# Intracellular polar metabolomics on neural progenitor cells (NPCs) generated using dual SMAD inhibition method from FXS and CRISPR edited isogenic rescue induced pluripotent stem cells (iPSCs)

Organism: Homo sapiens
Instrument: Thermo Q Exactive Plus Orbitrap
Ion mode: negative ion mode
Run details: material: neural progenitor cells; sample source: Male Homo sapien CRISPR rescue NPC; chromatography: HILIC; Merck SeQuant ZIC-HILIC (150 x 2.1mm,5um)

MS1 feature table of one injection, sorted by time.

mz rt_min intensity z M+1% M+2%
196.975 9.86 2.1e5 - - -
138.066 9.86 1.4e5 - - -
161.082 9.86 9.7e4 - - -
143.070 9.86 9.3e4 - - -
200.093 9.86 8.9e4 - - -
351.105 9.86 8.2e4 - - -
255.913 9.86 8.0e4 - - -
152.046 9.86 7.6e4 - - -
560.141 9.86 7.5e4 - - -
71.012 9.88 4.6e5 - - -
120.056 9.88 4.3e5 - - -
96.976 9.88 3.7e5 - - -
137.034 9.88 1.6e5 - - -
536.041 9.88 1.4e5 1 31 -
210.078 9.88 1.4e5 - - -
196.012 9.88 1.1e5 - - -
346.948 9.88 1.1e5 - - -
176.046 9.88 8.6e4 - - -
106.980 9.88 8.1e4 - - -
96.999 9.88 8.0e4 - - -
94.976 9.88 7.9e4 - - -
75.007 9.91 8.4e5 - - -
328.937 9.91 3.3e5 - - -
263.976 9.91 1.9e5 - - -
625.935 9.93 4.4e5 1 29 21
74.992 9.93 2.0e5 - - -
264.474 9.93 1.5e5 - - -
546.504 9.93 1.4e5 1 41 -
392.903 9.93 1.0e5 - - -
178.061 9.93 9.0e4 - - -
528.960 9.93 6.8e5 - - -
545.969 9.93 5.1e5 - - -
529.956 9.93 4.0e5 1 16 -
643.026 9.93 2.1e5 - - -
282.020 9.95 8.5e5 2 20 -
196.062 9.95 1.1e5 - - -
151.050 9.95 1.0e5 - - -
146.054 9.95 1.0e5 - - -
176.057 9.95 7.6e4 - - -
547.967 9.96 1.0e5 - - -
587.030 9.96 8.4e4 - - -
522.042 9.96 7.7e4 - - -
263.475 9.98 8.7e5 - - -
565.011 9.98 2.4e5 - - -
78.965 9.98 1.8e5 - - -
516.973 9.98 1.5e5 2 39 -
232.046 9.98 1.3e5 - - -
446.522 9.98 1.1e5 2 52 -
157.013 9.98 1.1e5 - - -
404.999 9.98 1.0e5 - - -
565.955 9.98 9.1e4 - - -
453.021 9.98 9.1e4 - - -
124.006 9.98 9.0e4 - - -
246.968 9.98 8.0e4 - - -
236.988 9.98 7.8e4 - - -
546.971 9.98 1.1e5 - - -
214.035 10.00 4.8e5 - - -
96.976 10.00 4.0e5 - - -
323.029 10.00 3.4e5 - - -
871.079 10.00 2.2e5 - - -
219.014 10.00 1.4e5 - - -
171.077 10.00 1.3e5 - - -
102.026 10.00 8.2e4 - - -
402.028 10.00 1.2e5 - - -
143.045 10.02 4.2e5 - - -
189.051 10.02 2.8e5 - - -
135.043 10.02 2.7e5 - - -
96.044 10.02 1.6e5 - - -
135.540 10.02 1.4e5 - - -
179.045 10.02 1.2e5 - - -
225.089 10.02 1.2e5 - - -
228.089 10.02 1.1e5 - - -
153.066 10.02 9.7e4 - - -
163.049 10.02 9.0e4 - - -
154.086 10.02 7.6e4 - - -
418.093 10.03 6.5e5 1 19 -
386.064 10.03 5.5e5 1 11 -
254.078 10.03 5.5e5 - - -
320.092 10.03 2.9e5 1 14 -
317.099 10.03 2.2e5 - - -
346.072 10.03 1.7e5 - - -
228.099 10.03 1.4e5 - - -
364.305 10.03 1.2e5 - - -
346.056 10.03 9.0e4 - - -
363.865 10.03 8.7e4 - - -
396.054 10.03 8.4e4 - - -
504.016 10.05 6.4e5 1 19 -
729.172 10.05 4.8e5 1 36 -
289.115 10.05 4.2e5 - - -
446.021 10.05 2.5e5 - - -
210.088 10.05 1.7e5 - - -
534.080 10.05 1.3e5 - - -
386.051 10.05 1.3e5 - - -
406.039 10.05 1.1e5 - - -
246.062 10.05 6.9e5 1 11 -
363.859 10.05 1.3e5 - - -
96.976 10.07 4.7e5 - - -
364.064 10.07 4.0e5 - - -
158.081 10.07 2.7e5 - - -
228.051 10.07 1.7e5 - - -
364.133 10.07 1.4e5 - - -
364.038 10.07 1.3e5 - - -
134.041 10.07 9.5e4 - - -
316.954 10.07 8.4e4 - - -
274.094 10.07 7.9e4 - - -
536.069 10.08 2.9e5 1 19 -
364.147 10.08 1.0e5 - - -
364.032 10.08 8.9e4 - - -
121.040 10.10 7.6e5 - - -
91.029 10.10 7.3e5 - - -
148.051 10.10 7.1e5 - - -
121.051 10.10 6.5e5 - - -
92.024 10.10 5.6e5 - - -
159.067 10.10 4.3e5 - - -
186.078 10.10 3.8e5 - - -
175.062 10.10 3.6e5 - - -
272.000 10.10 2.9e5 - - -
172.062 10.10 2.3e5 - - -
96.008 10.10 2.2e5 - - -
198.078 10.10 2.2e5 - - -
189.077 10.10 2.1e5 - - -
177.077 10.10 1.8e5 - - -
190.073 10.10 1.6e5 - - -
210.078 10.10 1.3e5 - - -
150.030 10.10 1.3e5 - - -
364.011 10.10 1.1e5 - - -
411.553 10.10 8.0e4 2 63 -
550.075 10.10 3.5e5 1 17 -
75.007 10.12 7.7e5 - - -
88.039 10.12 6.8e5 - - -
122.035 10.12 6.7e5 - - -
136.050 10.12 5.1e5 - - -
108.019 10.12 3.8e5 - - -
150.066 10.12 3.5e5 - - -
124.050 10.12 2.9e5 - - -
161.008 10.12 2.9e5 - - -
95.024 10.12 2.8e5 - - -
99.019 10.12 2.3e5 - - -
426.012 10.12 2.0e5 - - -
164.046 10.12 1.6e5 - - -
97.039 10.12 1.5e5 - - -
217.028 10.12 1.4e5 - - -
111.055 10.12 1.2e5 - - -
624.112 10.12 1.1e5 - - -
296.959 10.12 9.5e4 - - -
209.056 10.14 6.0e5 1 12 -
263.097 10.14 8.9e4 - - -
127.003 10.14 7.8e4 - - -
163.049 10.14 7.6e4 - - -
262.963 10.15 3.3e5 - - -
241.012 10.15 1.8e5 - - -
301.050 10.17 2.3e5 1 17 -
254.991 10.17 1.4e5 - - -
165.066 10.17 1.3e5 - - -
742.070 10.17 1.3e5 - - -
182.963 10.17 7.6e4 - - -
357.000 10.17 8.6e4 - - -
101.023 10.19 9.2e5 - - -
121.040 10.19 7.8e5 - - -
200.056 10.19 2.0e5 - - -
96.972 10.19 1.2e5 - - -
282.963 10.19 8.8e4 - - -
138.055 10.19 7.7e4 - - -
545.103 10.21 1.6e5 1 17 -
241.083 10.21 1.3e5 - - -
244.046 10.21 9.3e4 - - -
563.114 10.22 4.4e5 1 22 8
601.245 10.22 2.0e5 1 37 -
569.239 10.22 1.2e5 - - -
146.045 10.24 8.1e5 - - -
473.082 10.24 4.1e5 1 21 15
629.276 10.24 4.0e5 1 34 10
151.037 10.24 3.3e5 - - -
425.006 10.24 2.9e5 - - -
130.032 10.24 2.2e5 - - -
349.054 10.24 1.0e5 - - -
100.984 10.24 8.8e4 - - -
75.771 10.24 8.4e4 - - -
479.038 10.24 8.3e4 - - -
154.050 10.24 7.9e4 - - -
456.093 10.24 7.7e4 - - -
607.175 10.24 6.2e5 1 29 7
643.291 10.24 1.9e5 1 30 -
381.061 10.24 1.2e5 - - -
615.260 10.26 4.5e5 1 32 -
226.035 10.26 1.6e5 - - -
154.974 10.26 1.6e5 - - -
520.994 10.26 1.2e5 - - -
155.045 10.26 1.1e5 - - -
415.067 10.26 8.1e4 - - -
114.027 10.26 7.5e4 - - -
370.979 10.27 2.1e5 - - -
540.994 10.27 1.8e5 1 19 -
513.022 10.27 1.4e5 - - -
91.029 10.29 3.6e5 - - -
96.959 10.29 2.8e5 - - -
459.066 10.29 2.2e5 - - -
502.984 10.29 2.0e5 1 27 -
345.040 10.29 1.6e5 - - -
325.066 10.29 1.2e5 - - -
